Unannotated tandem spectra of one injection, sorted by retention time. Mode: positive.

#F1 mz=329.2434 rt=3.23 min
strong (>30%): 62.062 312.298 329.242
medium (5-30%): 311.312
weak (<5%): 57.072 63.066 71.086 85.104 98.983 268.272

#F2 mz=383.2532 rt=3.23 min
strong (>30%): 323.225 383.254
medium (5-30%): 301.140

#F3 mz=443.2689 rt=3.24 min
strong (>30%): 323.227 443.269
medium (5-30%): 309.211 383.250

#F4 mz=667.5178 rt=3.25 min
strong (>30%): 667.519
medium (5-30%): 309.209 323.224 607.501
weak (<5%): 327.221 383.249 607.555

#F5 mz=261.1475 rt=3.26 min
strong (>30%): 98.975
medium (5-30%): 99.979 123.077 135.111 140.001 159.029 160.000 160.028 160.039 226.165

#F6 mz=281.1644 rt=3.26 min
strong (>30%): 149.024 150.026 151.028
medium (5-30%): 206.089 207.091 281.164
weak (<5%): 205.085

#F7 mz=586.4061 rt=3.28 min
strong (>30%): 569.385 586.412
medium (5-30%): 119.085 302.304 439.341
weak (<5%): 273.259 289.254 411.305 466.231 526.265 569.323

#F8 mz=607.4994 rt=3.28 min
strong (>30%): 301.141 323.226 328.321 329.242 329.325 607.494
medium (5-30%): 149.024 279.158 280.162 547.234

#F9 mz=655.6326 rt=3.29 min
strong (>30%): 328.322 638.333
medium (5-30%): 582.274 655.634

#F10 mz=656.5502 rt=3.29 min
strong (>30%): 639.338
medium (5-30%): 328.321 329.247 329.323 350.307 639.506

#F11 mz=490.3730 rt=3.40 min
strong (>30%): 313.270 455.339
medium (5-30%): 100.113
weak (<5%): 473.346

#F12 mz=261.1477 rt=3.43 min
strong (>30%): 98.976
medium (5-30%): 59.062 139.994 142.081 159.033 160.000 200.061 201.056 201.065

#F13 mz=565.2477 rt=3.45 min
strong (>30%): 565.249
medium (5-30%): 223.053 279.113 453.117 509.191 548.334
weak (<5%): 215.146 241.062 335.182 377.092 509.158 547.352

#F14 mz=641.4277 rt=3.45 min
strong (>30%): 219.174 641.427
medium (5-30%): 301.139 301.153 363.252 363.287 581.262
weak (<5%): 59.064 363.310 413.260 601.190 639.366

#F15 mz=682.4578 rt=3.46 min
strong (>30%): 531.289 665.355 682.451
medium (5-30%): 119.084 133.062 133.086 237.158 307.113 404.345 411.171 429.186 531.258 545.247 600.405 604.147 608.246 633.410 637.315 637.349 665.398 665.445 665.473 673.962 673.982 674.009
weak (<5%): 397.204 622.158

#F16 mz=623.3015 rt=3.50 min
strong (>30%): 623.304
medium (5-30%): 59.063 563.228
weak (<5%): 233.079 323.170 328.073 345.147 465.359 500.882 519.139 525.333 525.398 545.424 560.939 563.202 563.287 563.342 563.384 565.253 606.393 614.934

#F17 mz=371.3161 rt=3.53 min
strong (>30%): 59.063 129.055 259.187 371.313
medium (5-30%): 71.088 101.058 111.043 147.063 241.179 268.268 322.282 354.342
weak (<5%): 83.052 88.110 128.955 166.950 204.084 268.986 311.292 321.281 353.286 355.101

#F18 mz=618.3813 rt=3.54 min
strong (>30%): 618.384
medium (5-30%): 88.112
weak (<5%): 261.140 279.155 327.290 359.169 359.192 427.317 441.303 441.325 453.357 454.248 455.320 455.348 455.372 469.331 496.234 558.264 559.158 583.375 583.407 601.382

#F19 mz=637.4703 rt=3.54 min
strong (>30%): 637.468
medium (5-30%): 525.178 581.245 628.955
weak (<5%): 59.063 89.061 89.118 133.084 133.093 147.119 177.115 219.160 243.152 279.152 301.137 309.184 341.094 341.342 377.814 385.356 385.379 449.148 449.176 469.119 496.400 502.818 575.144 577.262 577.330 577.355 635.278 635.431

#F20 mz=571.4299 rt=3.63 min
strong (>30%): 571.428
medium (5-30%): 413.267 562.914
weak (<5%): 59.063 89.061 133.085 177.110 221.138 301.138 341.339 428.259 436.776 554.402

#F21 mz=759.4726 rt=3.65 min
strong (>30%): 759.470
medium (5-30%): 184.073 217.158 219.173 306.105 468.207 524.277
weak (<5%): 220.102 346.176 541.285 618.469 630.312 630.336 686.352 686.385 715.242 741.501 742.428 742.462 742.563

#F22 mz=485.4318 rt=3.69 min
strong (>30%): 59.062 432.391 450.409 468.390 470.317
medium (5-30%): 59.071 72.085 88.112 203.140 301.133 425.260 436.380 468.407 470.342

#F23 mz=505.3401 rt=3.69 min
strong (>30%): 505.344
medium (5-30%): 59.062 89.063 328.285 496.864 496.884
weak (<5%): 115.083 133.087 151.076 177.108 177.126 221.132 333.273 353.220 362.232 370.741 373.303 392.276 445.363 447.404 470.354 470.367 487.338 487.402 488.385

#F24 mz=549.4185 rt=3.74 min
strong (>30%): 489.251 549.412
medium (5-30%): 317.105 377.128 532.276 540.903
weak (<5%): 133.087 160.996 204.982 221.133 273.114 368.356 490.251 507.255 508.226 531.420 532.397

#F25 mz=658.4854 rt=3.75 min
strong (>30%): 658.486
medium (5-30%): 177.090
weak (<5%): 133.069 177.119 380.356 391.275 392.285 414.275 459.255 545.449 623.456 641.387 641.441 641.502

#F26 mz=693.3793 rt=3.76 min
strong (>30%): 693.384
medium (5-30%): 301.140 302.146 413.268 414.270 415.270
weak (<5%): 59.063 303.155 578.510 578.539 649.214

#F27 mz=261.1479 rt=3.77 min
strong (>30%): 98.974 99.979 140.003 141.006 159.998
medium (5-30%): 81.068 141.001 149.024 158.994 160.040 201.026

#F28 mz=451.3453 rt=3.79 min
strong (>30%): 451.347
medium (5-30%): 59.062
weak (<5%): 60.064 60.084 149.019 317.300 419.344 419.366 433.399

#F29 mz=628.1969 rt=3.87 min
strong (>30%): 355.069 371.100 628.195
medium (5-30%): 207.031 223.063 266.998 281.051 297.084 341.017 429.089 445.121 593.157 611.174

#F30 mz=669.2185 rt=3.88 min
strong (>30%): 669.221
medium (5-30%): 59.063
weak (<5%): 219.171 279.084 301.140 354.229 391.321 413.257 413.277 565.194 579.775 607.940 609.191 652.300 652.348 652.362

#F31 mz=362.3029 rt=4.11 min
strong (>30%): 260.934 277.221 309.242 327.254 327.300 345.269 345.289
medium (5-30%): 57.076 67.053 69.075 79.057 81.074 87.043 88.109 95.083 109.098 123.078 125.109 131.081 147.118 161.136 163.069 183.132 241.985 253.213 253.241 302.154 309.215 327.214 345.201
weak (<5%): 171.115 172.954

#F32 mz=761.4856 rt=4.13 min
strong (>30%): 219.174 761.486
medium (5-30%): 744.459
weak (<5%): 179.105 184.072

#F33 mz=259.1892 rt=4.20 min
strong (>30%): 98.976 158.012
medium (5-30%): 59.062 95.051 101.055 129.054 158.022 158.081 159.030 175.134 196.139 200.055 218.068 240.909 240.985 242.132 242.159 259.190

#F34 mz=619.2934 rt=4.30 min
strong (>30%): 619.296
medium (5-30%): 589.287
weak (<5%): 117.008 361.153 473.287 477.170 507.169 533.224 543.454 558.950 559.381 563.221 563.256 587.469 589.253 589.315 602.415

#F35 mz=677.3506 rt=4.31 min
strong (>30%): 617.179 677.347
weak (<5%): 59.063 287.139 398.288 399.236 536.444 579.544

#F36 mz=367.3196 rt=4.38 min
strong (>30%): 88.112 89.116 367.319
medium (5-30%): 322.311

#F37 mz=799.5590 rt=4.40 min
strong (>30%): 799.567
medium (5-30%): 149.023 184.073 391.285 392.289 781.559
weak (<5%): 150.026 167.032 185.077 261.149 279.159 280.164 409.318

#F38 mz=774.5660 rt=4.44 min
strong (>30%): 756.552 774.558
medium (5-30%): 184.073

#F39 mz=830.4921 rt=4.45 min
strong (>30%): 645.485 830.503
weak (<5%): 184.073

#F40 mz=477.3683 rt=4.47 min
strong (>30%): 417.158 477.373
medium (5-30%): 59.063 223.055 271.206 279.115 305.034 335.177 361.095
weak (<5%): 215.141 436.306 442.319 445.366 460.290

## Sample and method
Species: Mus musculus
Method: positive mode
Material: tibialis anterior skeletal muscle
Genotype: mdx/mTR mutant
Health: muscular dystrophy model
Project: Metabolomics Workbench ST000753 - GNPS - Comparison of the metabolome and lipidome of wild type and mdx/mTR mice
